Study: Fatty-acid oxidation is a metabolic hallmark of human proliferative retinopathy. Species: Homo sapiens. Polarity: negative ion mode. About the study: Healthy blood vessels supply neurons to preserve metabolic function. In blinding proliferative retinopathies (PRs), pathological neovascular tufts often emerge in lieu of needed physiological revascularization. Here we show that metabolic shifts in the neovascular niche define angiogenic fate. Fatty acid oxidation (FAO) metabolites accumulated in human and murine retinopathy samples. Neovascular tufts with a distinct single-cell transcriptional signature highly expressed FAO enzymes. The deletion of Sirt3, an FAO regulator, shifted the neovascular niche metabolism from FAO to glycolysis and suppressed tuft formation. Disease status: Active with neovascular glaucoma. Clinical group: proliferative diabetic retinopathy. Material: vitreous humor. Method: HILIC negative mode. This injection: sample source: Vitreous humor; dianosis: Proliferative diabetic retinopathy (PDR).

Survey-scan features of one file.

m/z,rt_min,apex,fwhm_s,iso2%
214.079,3.54,2.1e5,2,-
195.051,3.54,2.1e5,2,-
281.062,3.54,1.9e5,9,-
482.302,3.54,1.9e5,3,-
246.981,3.54,1.6e5,3,-
212.064,3.55,4.4e5,2,-
431.016,3.55,4.0e5,9,-
492.286,3.55,2.9e5,4,-
526.346,3.55,2.5e5,8,-
513.019,3.56,2.4e5,6,-
339.050,3.56,1.9e5,2,-
203.029,3.56,1.8e5,3,-
131.071,3.56,4.2e5,8,-
196.029,3.57,3.9e5,11,-
103.004,3.57,3.1e5,6,-
288.014,3.57,1.8e5,3,-
143.991,3.57,1.1e6,7,-
448.058,3.57,4.3e5,4,-
169.017,3.57,2.6e5,3,-
214.079,3.58,2.1e5,3,-
344.073,3.58,6.0e5,5,-
179.056,3.58,2.1e5,4,-
126.905,3.58,1.9e5,1,-
175.051,3.58,1.5e5,2,-
206.011,3.59,1.1e6,6,-
530.060,3.59,2.9e5,3,-
426.076,3.59,2.8e5,4,-
486.315,3.59,2.4e5,3,-
370.017,3.59,1.8e5,3,-
185.007,3.59,7.6e5,12,-
192.070,3.59,5.2e5,24,-
349.013,3.59,4.1e5,8,-
202.049,3.59,3.6e5,4,-
124.991,3.60,1.0e6,2,-
263.073,3.60,3.4e5,4,-
75.009,3.60,2.7e5,1,-
510.025,3.60,2.4e5,3,-
432.265,3.60,2.1e5,4,-
489.284,3.60,1.9e5,2,-
475.307,3.60,1.8e5,8,-
284.052,3.60,7.1e5,5,-
366.055,3.60,5.6e5,5,-
299.006,3.60,2.3e5,3,-
142.022,3.61,6.5e5,18,-
499.328,3.61,3.2e5,15,-
434.300,3.61,3.2e5,1,-
211.059,3.61,2.7e5,3,-
435.276,3.61,2.6e5,6,-
508.317,3.61,1.9e5,4,-
292.011,3.61,1.6e5,4,-
485.025,3.61,1.8e5,3,-
249.976,3.61,1.7e5,3,-
612.067,3.61,1.7e5,2,-
305.041,3.61,2.5e5,3,-
223.031,3.61,2.5e5,2,-
83.011,3.61,2.0e5,7,-
649.032,3.62,2.7e5,3,-
213.074,3.62,4.1e5,2,-
267.010,3.62,2.2e5,2,-
145.051,3.62,2.1e5,5,-
212.085,3.63,3.4e5,3,-
205.054,3.63,2.1e5,1,-
246.981,3.63,1.9e5,2,-
592.029,3.63,1.8e5,3,-
87.009,3.63,1.6e5,6,-
285.047,3.63,1.5e5,5,-
129.019,3.63,1.2e5,3,-
194.057,3.64,4.5e5,6,-
212.083,3.64,3.3e5,2,-
739.003,3.64,3.1e5,7,-
442.271,3.64,2.6e5,2,-
420.265,3.64,2.1e5,3,-
673.377,3.64,1.6e5,2,-
118.059,3.64,3.2e5,8,-
716.045,3.65,3.8e5,11,-
381.010,3.65,2.2e5,10,-
450.323,3.65,1.7e5,2,-
214.079,3.65,1.8e5,4,-
408.284,3.66,4.4e5,13,-
467.011,3.66,1.6e5,1,-
467.302,3.66,3.6e5,19,-
212.064,3.66,3.5e5,7,-
194.053,3.66,3.2e5,19,-
691.387,3.67,2.6e5,6,-
599.381,3.67,2.3e5,4,-
385.008,3.67,1.9e5,3,-
493.318,3.67,1.9e5,5,-
727.364,3.67,1.6e5,6,-
178.087,3.68,1.6e5,4,-
635.360,3.68,1.9e5,2,-
574.995,3.69,5.0e5,17,-
485.313,3.69,1.0e6,21,-
492.990,3.69,4.7e5,16,-
101.061,3.69,2.6e5,5,-
76.970,3.69,2.4e5,9,-
286.105,3.69,2.2e5,3,-
410.988,3.70,4.5e5,19,-
235.112,3.70,2.7e5,2,-
434.300,3.70,2.6e5,6,-
435.276,3.70,2.5e5,6,-
306.149,3.70,1.6e5,1,-
406.249,3.70,2.2e5,2,-
212.064,3.71,4.1e5,4,-
122.022,3.71,3.7e5,5,-
526.346,3.71,2.0e5,3,-
142.013,3.71,1.5e5,6,-
131.083,3.72,3.0e5,2,-
605.041,3.72,2.2e5,2,-
425.291,3.73,5.0e5,22,-
186.974,3.73,4.9e5,19,-
212.083,3.73,3.4e5,2,-
174.059,3.73,2.8e5,4,-
82.003,3.73,2.3e5,3,-
197.043,3.73,1.6e5,2,-
451.307,3.73,1.4e5,2,-
209.066,3.73,5.0e5,23,-
253.075,3.74,3.5e5,22,-
144.024,3.74,2.8e5,2,-
475.307,3.74,2.0e5,2,-
253.021,3.74,1.8e5,7,-
431.281,3.74,1.7e5,2,-
73.029,3.74,1.4e5,5,-
365.223,3.75,5.0e5,22,-
554.372,3.75,1.9e5,6,-
155.002,3.75,6.4e5,24,-
225.080,3.75,3.3e5,11,-
419.114,3.75,3.3e5,4,-
390.254,3.75,3.2e5,8,-
492.286,3.75,2.8e5,3,-
169.017,3.75,2.7e5,1,-
242.176,3.75,2.5e5,2,-
463.012,3.75,2.0e5,1,-
285.047,3.75,1.6e5,9,-
449.292,3.75,5.9e5,19,-
364.239,3.75,4.7e5,23,-
133.051,3.75,3.8e5,8,-
100.934,3.75,2.6e5,2,-
214.079,3.75,2.4e5,3,-
414.254,3.75,2.1e5,1,-
649.033,3.75,2.1e5,4,-
413.004,3.75,2.0e5,3,-
551.359,3.75,1.9e5,2,-
117.001,3.75,1.7e5,1,-
255.107,3.76,1.6e6,7,-
494.301,3.76,4.9e5,24,-
463.307,3.76,3.5e5,14,-
200.989,3.76,1.7e5,3,-
132.049,3.76,1.4e5,3,-
177.047,3.76,2.2e5,3,-
212.055,3.76,1.8e5,2,-
643.364,3.77,1.6e5,2,-
727.364,3.77,1.5e5,4,-
337.111,3.77,4.6e5,7,-
108.996,3.77,3.4e5,15,-
264.016,3.77,2.2e5,3,-
377.056,3.77,2.1e5,2,-
501.117,3.77,2.0e5,3,-
278.154,3.77,1.8e5,3,-
304.170,3.77,1.3e5,4,-
213.049,3.78,1.2e6,5,-
131.083,3.78,5.0e5,4,-
174.108,3.78,2.2e5,7,-
439.307,3.78,1.8e5,2,-
468.286,3.78,4.6e5,24,-
113.036,3.78,4.2e5,4,-
567.028,3.78,2.9e5,3,-
139.038,3.78,2.7e5,2,-
176.039,3.78,1.7e5,4,-
459.059,3.78,1.6e5,4,-
495.303,3.78,1.5e5,4,-
212.064,3.78,3.5e5,2,-
295.053,3.78,2.4e5,4,-
508.317,3.78,2.4e5,4,-
391.238,3.78,2.0e5,3,-
513.055,3.78,1.9e5,2,-
701.027,3.78,1.6e5,4,-
205.160,3.78,1.4e5,3,-
186.047,3.79,4.9e5,11,-
101.024,3.79,3.4e5,12,-
331.000,3.79,2.3e5,4,-
414.255,3.79,1.9e5,2,-
114.020,3.79,1.9e5,4,-
328.985,3.79,1.8e5,3,-
136.991,3.79,1.6e5,3,-
78.919,3.79,1.5e6,2,-
217.003,3.79,7.8e5,28,-
141.032,3.79,2.7e5,5,-
214.049,3.79,1.5e5,3,-
256.111,3.80,1.3e5,7,-
212.085,3.80,4.1e5,6,-
176.984,3.80,3.4e5,10,-
214.082,3.80,3.1e5,5,-
254.961,3.80,1.4e5,6,-
141.029,3.81,4.1e5,16,-
212.086,3.81,3.1e5,2,-
303.005,3.81,2.3e5,3,-
160.911,3.81,2.1e5,5,-
456.017,3.81,1.5e5,8,-
280.092,3.81,1.5e5,2,-
422.054,3.81,2.0e5,2,-
385.008,3.82,2.3e5,3,-
236.065,3.82,1.3e6,5,-
349.050,3.82,5.3e5,6,-
229.069,3.82,5.1e5,6,-
431.053,3.82,3.9e5,4,-
267.091,3.82,1.8e5,2,-
399.024,3.82,1.6e5,4,-
309.113,3.82,1.4e5,2,-
157.048,3.82,1.4e5,2,-
267.046,3.82,5.5e5,9,-
258.047,3.82,3.7e5,4,-
329.128,3.82,2.1e5,3,-
283.264,3.82,1.8e5,2,-
209.073,3.83,1.5e5,2,-
162.920,3.84,4.1e5,6,-
340.051,3.84,2.7e5,4,-
635.360,3.84,2.1e5,3,-
543.354,3.84,1.6e5,2,-
318.069,3.84,2.1e5,3,-
87.045,3.84,1.5e5,4,-
160.922,3.85,4.7e5,6,-
663.048,3.85,2.0e5,2,-
350.045,3.85,4.2e5,3,-
418.040,3.85,2.5e5,4,-
514.051,3.85,2.2e5,3,-
290.023,3.85,1.8e5,2,-
357.016,3.85,5.2e5,4,-
268.041,3.85,4.8e5,4,-
581.044,3.85,4.8e5,3,-
432.048,3.85,4.6e5,3,-
212.086,3.85,3.6e5,3,-
439.019,3.85,3.2e5,4,-
216.057,3.85,2.4e5,3,-
105.039,3.85,2.4e5,2,-
141.038,3.85,1.9e5,1,-
403.021,3.85,1.6e5,2,-
485.025,3.85,1.5e5,2,-
142.023,3.86,5.1e5,2,-
88.040,3.86,2.1e5,4,-
140.991,3.86,1.7e5,1,-
499.040,3.86,1.0e6,4,-
293.023,3.86,2.1e5,3,-
521.021,3.86,2.1e5,2,-
214.079,3.86,1.7e5,3,-
250.081,3.86,1.4e5,3,-
275.012,3.87,6.4e5,4,-
526.988,3.87,4.1e5,3,-
212.021,3.87,1.6e5,4,-
322.968,3.87,1.4e5,3,-
444.985,3.88,7.4e5,4,-
365.044,3.88,5.4e5,2,-
211.020,3.88,4.8e5,4,-
212.064,3.88,3.4e5,4,-
100.934,3.88,2.8e5,4,-
163.991,3.88,2.4e5,4,-
363.985,3.88,1.9e5,2,-
501.299,3.88,1.8e5,2,-
529.050,3.88,1.8e5,2,-
517.294,3.88,1.6e5,1,-
161.994,3.88,7.5e5,4,-
192.930,3.88,7.5e5,3,-
364.979,3.88,5.8e5,4,-
193.009,3.88,5.0e5,4,-
320.971,3.88,4.4e5,4,-
402.975,3.88,3.6e5,3,-
160.999,3.88,3.5e5,5,-
447.048,3.88,3.2e5,3,-
608.991,3.88,2.5e5,3,-
500.043,3.88,2.3e5,1,-
160.911,3.88,2.0e5,3,-
475.284,3.88,1.7e5,2,-
156.965,3.88,1.6e5,3,-
141.012,3.89,1.6e6,4,-
190.933,3.89,7.1e5,4,-
446.982,3.89,2.9e5,2,-
461.268,3.89,2.9e5,3,-
100.497,3.89,1.8e5,2,-
157.012,3.89,1.0e6,4,-
283.041,3.89,7.9e5,2,-
256.532,3.89,3.3e5,2,-
395.055,3.89,2.5e5,1,-
108.991,3.89,2.0e5,2,-
557.000,3.89,1.9e5,2,-
394.989,3.89,1.9e5,2,-
164.464,3.89,1.7e5,1,-
332.972,3.89,1.7e5,3,-
143.032,3.89,1.2e6,2,-
129.017,3.89,7.3e5,3,-
174.002,3.89,3.6e5,2,-
228.986,3.89,3.5e5,5,-
266.076,3.89,2.9e5,2,-
422.938,3.89,2.2e5,3,-
241.031,3.89,2.1e5,1,-
111.006,3.89,2.0e5,1,-
242.065,3.89,1.9e5,2,-
502.943,3.89,1.5e5,3,-
249.976,3.89,1.4e5,6,-
515.323,3.90,1.6e6,2,-
555.356,3.90,1.3e6,1,-
313.052,3.90,7.7e5,1,-
529.338,3.90,7.6e5,3,-
498.297,3.90,6.0e5,1,-
567.355,3.90,5.0e5,1,-
557.335,3.90,4.1e5,1,-
169.989,3.90,4.0e5,2,-
472.281,3.90,2.8e5,1,-
102.957,3.90,2.6e5,4,-
604.896,3.90,2.6e5,3,-
584.382,3.90,2.5e5,1,-
522.296,3.90,2.4e5,2,-
581.371,3.90,2.4e5,4,-
450.951,3.90,2.2e5,2,-
250.968,3.90,2.2e5,3,-
176.928,3.90,2.2e5,4,-
214.079,3.90,1.9e5,3,-
540.306,3.90,1.8e5,2,-
473.265,3.90,1.8e5,2,-
296.927,3.90,1.7e5,3,-
362.982,3.90,1.5e6,4,-
198.976,3.90,1.3e6,4,-
524.312,3.90,7.2e5,2,-
282.976,3.90,6.7e5,5,-
392.992,3.90,5.5e5,4,-
269.088,3.90,3.6e5,1,-
571.350,3.90,2.9e5,1,-
583.350,3.90,2.8e5,1,-
420.941,3.90,2.5e5,3,-
312.986,3.90,2.4e5,3,-
238.968,3.90,2.0e5,3,-
281.982,3.90,1.7e5,4,-
137.036,3.90,1.6e5,2,-
256.539,3.90,1.6e5,2,-
262.990,3.91,1.2e6,1,-
338.938,3.91,8.1e5,3,-
256.934,3.91,6.2e5,3,-
310.989,3.91,5.7e5,5,-
340.935,3.91,4.4e5,3,-
258.931,3.91,4.2e5,3,-
316.890,3.91,3.8e5,3,-
314.893,3.91,3.6e5,3,-
368.948,3.91,3.5e5,3,-
71.014,3.91,3.4e5,2,-
474.996,3.91,2.7e5,4,-
398.893,3.91,2.4e5,2,-
283.086,3.91,2.3e5,1,-
143.024,3.91,1.7e5,2,-
130.051,3.92,5.8e5,1,-
232.925,3.92,5.1e5,1,-
370.945,3.92,2.4e5,2,-
288.942,3.92,2.2e5,3,-
318.887,3.92,1.7e5,2,-
122.249,3.92,1.7e5,1,-
228.921,3.92,1.6e5,1,-
174.931,3.92,3.8e5,4,-
234.887,3.92,3.0e5,3,-
346.901,3.92,2.0e5,3,-
86.000,3.92,1.7e5,4,-
144.067,3.92,1.7e5,3,-
230.983,3.92,1.5e5,3,-
250.835,3.92,1.4e5,2,-
128.035,3.92,1.5e6,1,-
210.089,3.92,1.4e6,2,-
203.020,3.92,4.3e5,4,-
257.819,3.92,4.1e5,2,-
288.986,3.92,2.7e5,1,-
344.904,3.92,2.4e5,2,-
130.957,3.92,1.9e5,1,-
380.815,3.92,1.8e5,2,-
396.896,3.92,1.5e5,3,-
145.014,3.93,1.1e6,3,-
197.808,3.93,9.0e5,5,-
195.811,3.93,6.9e5,5,-
136.892,3.93,5.2e5,3,-
199.805,3.93,4.7e5,3,-
177.023,3.93,3.9e5,2,-
290.848,3.93,3.8e5,2,-
132.996,3.93,3.1e5,2,-
88.040,3.93,2.8e5,4,-
212.085,3.93,2.8e5,3,-
232.890,3.93,2.5e5,3,-
133.051,3.93,2.5e5,3,-
135.895,3.93,2.1e5,2,-
274.052,3.93,2.0e5,1,-
163.061,3.93,1.8e5,2,-
192.959,3.93,1.8e5,3,-
335.079,3.93,1.7e5,1,-
294.843,3.93,1.6e5,3,-
382.812,3.93,1.4e5,1,-
204.942,3.93,6.3e5,5,-
168.078,3.93,4.3e5,6,-
206.939,3.93,3.9e5,3,-
74.025,3.93,3.6e5,4,-
164.836,3.93,3.5e5,2,-
286.945,3.93,3.5e5,4,-
292.846,3.93,3.3e5,3,-
320.859,3.93,3.2e5,4,-
262.900,3.93,3.2e5,3,-
128.999,3.93,2.9e5,2,-
256.077,3.93,2.8e5,4,-
174.041,3.93,1.6e5,1,-
